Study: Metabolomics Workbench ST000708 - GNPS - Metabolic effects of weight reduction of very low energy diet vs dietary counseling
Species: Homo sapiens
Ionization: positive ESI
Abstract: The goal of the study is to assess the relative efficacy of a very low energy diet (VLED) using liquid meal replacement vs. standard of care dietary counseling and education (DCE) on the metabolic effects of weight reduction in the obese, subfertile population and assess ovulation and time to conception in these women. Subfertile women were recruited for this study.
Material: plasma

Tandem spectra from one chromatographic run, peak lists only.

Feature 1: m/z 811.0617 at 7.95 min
184.072 44
184.091 8
262.252 11
264.265 13
612.604 12
627.588 50
628.519 4
628.588 7
628.608 9
630.624 62
751.559 33
751.581 30
751.605 11
752.586 30
752.623 7
792.673 100
801.674 15
808.585 13

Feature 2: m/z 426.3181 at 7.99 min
101.060 6
118.921 4
131.068 4
159.103 3
162.944 11
217.146 2
222.020 3
262.250 4
264.262 4
275.190 2
288.918 2
404.319 2
409.270 8
409.292 6
409.360 2
409.403 3
417.312 10
426.319 100

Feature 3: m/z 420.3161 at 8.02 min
149.028 8
150.026 3
162.947 11
184.074 1
222.014 3
222.030 3
264.269 5
277.206 1
296.998 1
313.009 10
325.037 17
337.142 5
337.193 3
343.329 3
385.339 3
403.362 1
411.315 28
420.317 100

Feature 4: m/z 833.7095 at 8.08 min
184.072 100
600.606 7
640.604 12
650.525 10
650.575 17
764.596 15
773.495 7
774.511 17
774.566 32
774.629 17
804.125 9
823.656 15

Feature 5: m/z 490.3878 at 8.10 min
100.114 51
391.307 3
490.382 100

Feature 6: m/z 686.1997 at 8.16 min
207.030 2
209.042 2
221.080 3
223.076 2
281.043 2
283.043 2
341.020 10
342.007 2
343.011 2
343.028 4
355.068 5
369.355 5
411.325 2
429.084 7
430.085 2
430.107 2
431.086 15
686.200 100

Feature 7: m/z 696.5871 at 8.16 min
135.116 1
147.122 1
149.136 1
161.126 2
259.242 1
275.195 2
293.217 2
328.238 2
367.335 3
369.349 29
370.368 1
540.456 1
579.532 3
580.521 1
581.533 20
661.557 5
678.679 2
696.585 100

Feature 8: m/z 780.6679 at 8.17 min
184.070 3
250.249 3
264.269 7
481.339 1
575.501 5
579.532 2
597.482 17
600.583 2
600.609 4
604.527 1
618.602 2
721.476 19
737.550 1
739.529 2
745.592 2
745.634 3
778.047 2
780.659 100

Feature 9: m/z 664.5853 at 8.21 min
264.266 6
337.273 4
339.287 14
365.303 8
367.319 5
628.602 10
629.545 100
646.613 25
647.557 10
664.591 60

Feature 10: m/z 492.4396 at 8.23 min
57.072 6
71.081 3
85.106 6
102.129 96
107.049 31
121.062 7
149.058 53
163.110 4
167.070 33
363.172 44
363.202 4
419.233 24
419.348 100
475.286 19
475.306 16
475.408 55
475.430 23
492.436 65

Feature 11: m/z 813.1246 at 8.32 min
184.072 21
264.266 35
265.271 5
282.281 5
614.619 12
615.622 9
632.631 46
633.639 24
650.630 4
794.679 100
795.686 60

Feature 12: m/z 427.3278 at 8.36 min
81.071 1
118.925 2
121.099 5
139.111 5
162.947 13
162.955 2
165.091 2
180.954 2
184.075 3
185.114 12
222.024 9
264.272 11
297.243 3
315.274 2
322.207 2
368.178 2
418.320 24
427.325 100

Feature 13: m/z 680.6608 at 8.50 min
295.222 15
369.349 45
381.293 19
381.303 18
383.314 88
407.312 79
409.314 11
409.334 12
435.342 35
463.379 11
495.268 16
547.469 28
575.504 67
607.383 24
662.628 15
663.453 70
663.579 26
680.651 100

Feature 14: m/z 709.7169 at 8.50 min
88.113 42
341.263 4
370.356 9
604.583 17
604.611 17
622.597 39
709.716 100

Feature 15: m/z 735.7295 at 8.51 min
88.113 24
184.073 19
282.285 7
339.295 16
612.611 2
630.626 34
648.629 2
718.586 7
735.733 100

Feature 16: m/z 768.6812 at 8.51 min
88.112 20
88.929 1
89.114 1
184.069 9
184.103 1
310.311 10
361.275 7
389.289 1
495.400 1
495.453 3
579.543 2
627.530 4
666.485 2
709.491 7
750.540 3
768.690 100

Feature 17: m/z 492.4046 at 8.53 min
102.129 100
149.024 12
251.043 5
307.101 6
307.117 10
363.172 31
363.199 17
419.229 6
419.245 12
419.265 4
419.359 11
475.290 36
475.403 5
492.399 40

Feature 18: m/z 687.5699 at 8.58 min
147.116 2
161.133 2
189.160 1
301.221 4
319.233 15
369.349 34
669.533 1
669.556 5
687.576 100

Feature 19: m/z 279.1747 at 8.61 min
98.976 78
121.031 5
149.022 100
158.997 35
159.032 49
173.048 5
177.042 5
183.039 4
201.045 42
205.084 7
219.052 13
219.089 15

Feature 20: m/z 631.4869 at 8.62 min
250.258 7
251.240 2
262.253 41
263.258 31
264.264 2
265.268 5
281.269 4
293.210 20
293.284 2
333.169 1
606.627 4
613.589 4
613.622 7
613.643 3
631.491 100

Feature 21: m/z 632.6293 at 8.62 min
262.248 1
263.257 3
264.259 2
266.286 11
268.300 1
281.264 1
284.294 2
293.203 1
294.206 1
349.352 1
614.620 14
632.633 100

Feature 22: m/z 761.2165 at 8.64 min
184.072 67
185.075 12
222.088 4
281.049 10
282.049 6
341.024 7
343.012 5
344.025 5
355.077 4
356.081 3
417.037 3
431.077 4
449.362 8
504.096 7
506.108 15
703.589 4
761.214 100

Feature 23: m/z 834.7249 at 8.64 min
184.072 23
261.219 8
317.249 6
521.455 30
535.389 5
535.418 5
561.393 6
563.436 7
573.472 6
599.521 12
651.538 19
651.581 10
775.499 7
775.539 18
775.590 11
781.660 16
791.590 5
799.685 100

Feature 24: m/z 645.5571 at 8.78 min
161.128 1
243.214 5
262.249 13
262.273 1
263.238 1
263.255 3
263.270 2
275.194 1
276.204 1
277.217 3
280.254 1
367.336 6
369.356 17
370.346 3
610.580 6
627.615 10
627.648 3
645.554 100

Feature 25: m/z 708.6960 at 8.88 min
59.063 12
263.235 4
409.330 36
411.346 87
435.345 18
437.359 20
463.376 40
465.390 14
491.409 52
493.424 8
519.435 40
521.457 17
547.470 36
575.505 21
603.534 8
632.629 4
708.697 100

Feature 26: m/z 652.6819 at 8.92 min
264.267 13
265.270 18
266.274 7
616.630 10
634.640 100

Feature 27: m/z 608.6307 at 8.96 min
240.276 2
268.298 20
286.297 1
295.214 1
340.361 7
590.618 35
591.615 9
608.632 100

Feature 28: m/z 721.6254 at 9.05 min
59.063 7
59.074 1
184.067 2
273.262 3
317.202 2
335.225 2
336.230 2
369.348 21
369.389 1
370.354 20
370.392 2
579.519 2
580.500 4
580.533 2
580.548 7
686.558 7
704.553 2
721.615 100

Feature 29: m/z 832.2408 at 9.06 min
147.067 1
184.072 2
207.034 1
221.085 3
267.003 2
281.048 6
341.017 2
355.068 24
400.986 2
415.036 4
429.089 5
503.093 1
503.119 1
577.129 2
649.519 1
772.607 1
773.507 1
832.236 100

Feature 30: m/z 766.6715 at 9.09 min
88.112 15
102.129 3
103.132 1
184.074 2
264.265 1
369.370 1
647.638 1
647.666 2
681.605 1
681.641 1
731.553 1
731.588 1
764.209 1
766.666 100

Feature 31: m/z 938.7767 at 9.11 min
311.235 3
575.499 14
601.516 28
603.532 3
621.484 5
623.503 10
647.502 11
903.739 100
938.770 89

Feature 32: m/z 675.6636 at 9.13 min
360.352 19
640.627 100
675.663 16

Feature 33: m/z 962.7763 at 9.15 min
285.218 3
339.286 5
599.502 5
601.523 30
623.499 8
625.519 26
627.530 4
645.481 5
647.503 4
909.735 4
927.739 100

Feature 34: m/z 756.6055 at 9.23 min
184.073 2
337.239 17
397.293 2
416.304 1
636.534 1
696.582 30
756.603 100

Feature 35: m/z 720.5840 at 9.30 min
147.115 7
184.072 7
243.205 4
257.225 8
287.271 4
317.212 5
317.245 5
335.221 5
369.350 100
383.358 3
579.510 5
579.537 12
685.607 8
685.625 3
703.526 7
703.554 10
703.608 4
720.582 62

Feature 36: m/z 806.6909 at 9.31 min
88.111 14
184.071 51
495.438 65
521.448 20
523.472 7
533.418 10
547.476 11
549.481 33
575.502 100
577.521 80
577.576 6
603.527 11
603.549 11
623.531 8
702.607 7
771.663 15
789.639 12
789.675 7

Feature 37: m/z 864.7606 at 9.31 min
549.494 11
551.499 10
564.468 2
565.481 16
573.480 7
573.506 3
575.494 3
576.495 3
577.518 10
589.483 3
591.495 15
591.535 2
603.527 4
619.514 3
829.684 3
829.724 18
847.728 7
864.753 100

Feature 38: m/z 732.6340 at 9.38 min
88.115 4
161.132 5
184.072 26
243.209 3
326.305 3
329.249 4
369.349 100
369.391 5
579.552 3
687.589 4
697.589 11
697.613 4

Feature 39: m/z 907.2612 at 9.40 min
221.084 2
281.048 3
341.018 3
355.072 7
356.069 5
369.126 1
429.092 7
430.086 8
504.104 1
578.516 2
603.524 2
604.540 2
624.504 2
625.494 1
625.510 3
650.513 1
904.352 2
907.256 100

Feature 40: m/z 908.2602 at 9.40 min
221.080 2
281.052 3
341.015 1
342.018 1
343.012 2
355.068 4
356.066 3
357.064 2
429.085 8
430.088 4
431.087 7
579.128 2
597.495 4
599.498 3
625.507 1
891.190 2
891.694 2
908.256 100

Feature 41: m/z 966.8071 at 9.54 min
577.516 2
603.536 29
605.546 14
629.549 9
647.507 4
649.523 6
675.531 2
931.770 67
949.753 3
966.804 100

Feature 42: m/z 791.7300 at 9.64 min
491.408 41
492.412 69
493.423 60
494.428 100
495.437 26
496.443 35
517.422 23
518.428 43
519.439 15
520.441 32
545.452 26
546.457 61
548.473 25
574.490 45
576.505 38
601.518 18
602.521 68
774.665 42

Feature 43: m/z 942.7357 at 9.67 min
285.220 8
603.538 5
605.548 51
621.483 3
623.501 11
625.517 9
907.772 100
925.759 6

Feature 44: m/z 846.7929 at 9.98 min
546.457 25
547.465 57
548.473 71
549.477 100
550.488 61
551.492 64
571.469 10
572.473 38
573.479 65
574.488 43
575.494 70
576.505 9
577.507 14
599.503 11
600.505 51
601.509 78
811.706 19
829.716 95

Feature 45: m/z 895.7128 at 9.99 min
285.219 7
313.272 8
337.272 5
549.484 6
550.489 8
573.483 21
574.486 39
575.500 59
576.504 100
596.472 5
597.481 12
598.489 25
600.500 11
621.481 17
622.486 40
624.502 12
860.716 5
878.725 55

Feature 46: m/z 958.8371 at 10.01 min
637.506 4
873.680 5
876.714 100
900.692 6
900.715 3
923.817 4
940.847 3
941.737 7
941.775 4
958.842 46

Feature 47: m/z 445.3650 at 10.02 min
185.119 13
193.084 7
235.171 5
289.284 14
307.295 6
341.014 12
385.348 12
389.318 15
399.370 5
403.358 25
409.342 8
417.373 17
427.344 10
427.371 21
428.352 5
428.382 7
429.090 6
445.370 100

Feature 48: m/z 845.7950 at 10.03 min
523.471 17
524.473 29
545.452 13
546.458 23
547.472 20
548.473 41
549.486 58
550.489 100
552.503 17
571.470 40
572.474 79
573.487 26
574.490 53
576.502 24
599.500 16
600.505 38
810.699 18
828.712 73

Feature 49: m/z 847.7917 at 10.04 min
547.469 36
548.472 72
549.485 58
550.490 100
551.494 8
552.499 6
573.487 40
574.488 85
575.501 41
576.506 94
577.514 5
578.526 4
601.513 24
602.520 54
604.545 4
812.721 7
830.722 36
845.048 4

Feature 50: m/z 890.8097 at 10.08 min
88.113 19
575.500 9
577.514 7
579.535 2
591.488 2
603.532 30
617.501 1
873.728 1
873.762 1
890.802 100

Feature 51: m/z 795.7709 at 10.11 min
493.421 8
494.427 13
495.438 40
496.441 66
521.453 51
522.457 100
523.470 24
524.473 47
549.485 32
550.488 74
551.503 7
552.504 18
577.516 16
578.519 44
605.547 3
606.548 12
778.698 5

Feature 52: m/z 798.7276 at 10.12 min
391.283 6
496.444 7
497.439 7
498.445 8
498.480 5
499.438 8
521.455 6
522.447 8
524.458 12
524.480 7
525.468 17
526.469 7
550.489 5
551.497 5
552.498 23
553.511 5
580.514 6
798.734 100

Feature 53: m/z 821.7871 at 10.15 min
263.236 4
520.442 4
521.455 19
522.458 34
523.469 56
524.473 87
547.470 58
548.473 100
549.484 16
550.488 32
552.504 5
575.501 39
576.504 86
577.516 7
578.520 17
604.533 9
804.709 7
819.114 4

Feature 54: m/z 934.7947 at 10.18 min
264.265 1
311.234 1
327.288 1
587.503 2
589.520 15
606.611 2
612.608 2
613.513 5
625.515 2
635.509 1
637.521 4
647.498 3
649.520 2
852.708 11
916.852 10
917.758 5
927.739 2
934.783 100

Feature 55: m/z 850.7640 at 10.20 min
549.478 4
550.486 9
551.492 12
552.497 7
553.500 6
554.509 2
555.514 1
574.485 2
575.494 6
576.500 13
577.501 17
578.514 8
579.519 7
603.525 1
604.532 3
605.537 3
833.736 4
850.767 100

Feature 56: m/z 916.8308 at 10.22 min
88.113 11
601.518 1
603.531 5
605.547 39
615.497 2
899.772 7
916.822 100

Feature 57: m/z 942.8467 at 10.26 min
88.113 16
575.501 1
599.499 1
601.517 2
603.533 1
625.513 1
631.558 1
881.745 1
942.842 100

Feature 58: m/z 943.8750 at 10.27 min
88.113 100
89.116 10
632.565 8
877.723 4
926.780 6

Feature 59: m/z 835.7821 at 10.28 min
535.467 23
536.473 37
537.485 51
538.488 90
547.473 7
548.476 13
549.484 11
550.488 25
561.486 48
562.488 100
563.499 15
564.503 30
575.499 35
576.504 84
577.515 20
578.519 48
589.515 8
590.518 22

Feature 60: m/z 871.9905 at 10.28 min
261.220 9
339.284 11
551.490 12
551.521 12
572.477 17
573.488 51
575.497 82
576.510 35
577.516 89
598.491 23
599.501 100
601.521 33
626.528 15
854.708 21
854.747 14
854.816 17
855.746 59
869.986 15

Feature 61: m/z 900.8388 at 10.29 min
575.499 9
576.503 17
577.509 23
578.518 21
579.522 19
599.497 16
600.502 41
601.511 100
602.518 38
603.526 75
604.535 23
605.537 26
625.512 7
626.518 24
627.523 35
865.748 12
883.762 83
897.911 6

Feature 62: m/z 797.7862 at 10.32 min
495.440 10
496.442 16
523.471 53
524.475 100
551.502 24
552.506 55
579.533 3
580.536 11

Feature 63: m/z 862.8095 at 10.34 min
561.484 6
562.487 8
563.498 100
564.505 13
565.513 33
566.522 5
567.526 5
575.496 40
576.505 8
577.512 35
588.507 10
589.514 58
591.532 15
602.520 6
603.527 36
604.539 5
605.536 9
845.751 11

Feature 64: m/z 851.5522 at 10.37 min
549.486 7
550.489 22
551.495 43
552.501 51
553.509 45
554.512 33
575.498 12
576.506 50
577.509 100
578.513 93
579.525 23
580.526 18
604.537 4
605.536 8
606.544 8
834.755 6

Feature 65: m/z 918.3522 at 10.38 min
612.883 15
613.889 100
614.894 16
918.348 100

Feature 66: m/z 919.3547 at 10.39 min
612.884 4
613.891 46
614.894 77
615.895 5
919.352 100

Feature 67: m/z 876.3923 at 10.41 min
263.235 4
575.501 39
576.505 94
577.510 94
578.520 86
579.523 67
601.518 37
602.521 100
603.524 86
604.537 8
605.539 8
841.751 4
858.760 6
859.763 29
873.989 5

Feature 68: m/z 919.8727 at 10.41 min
88.113 3
613.889 48
614.893 100
615.896 48

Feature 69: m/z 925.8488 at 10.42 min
287.236 9
339.290 8
577.518 30
578.520 49
603.533 52
604.537 100
605.550 8
606.552 15
623.497 14
624.504 24
625.514 21
626.520 43
627.532 10
628.535 19
651.531 8
652.537 19
908.776 60
922.847 6

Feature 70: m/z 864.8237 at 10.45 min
563.500 33
564.505 94
565.508 100
566.522 19
567.522 22
576.503 24
577.511 36
578.519 40
579.524 46
589.516 16
590.521 59
591.524 71
592.537 9
593.539 10
603.530 9
604.536 30
605.540 37
847.763 11

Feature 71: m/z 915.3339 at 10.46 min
601.518 1
603.530 1
609.865 3
610.871 31
611.879 33
612.882 22
613.887 7
614.889 1
915.332 100

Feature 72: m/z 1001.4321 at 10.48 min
60.088 8
88.114 5
102.126 24
103.136 7
578.507 12
603.530 13
604.531 17
656.554 4
656.579 15
699.538 5
905.784 10
1001.422 100

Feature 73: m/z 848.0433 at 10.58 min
547.475 23
548.491 58
549.483 100
550.463 39
550.497 74
551.470 31
551.504 66
551.539 16
565.512 16
573.448 16
573.467 32
574.478 60
575.498 60
576.503 68
576.527 36
577.500 16
579.578 40
602.518 24

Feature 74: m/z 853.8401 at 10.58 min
550.487 4
551.497 16
552.504 41
553.509 60
554.511 45
577.520 10
578.521 52
579.524 100
580.528 90
581.541 4
582.544 3
607.558 4
608.558 5
836.767 4
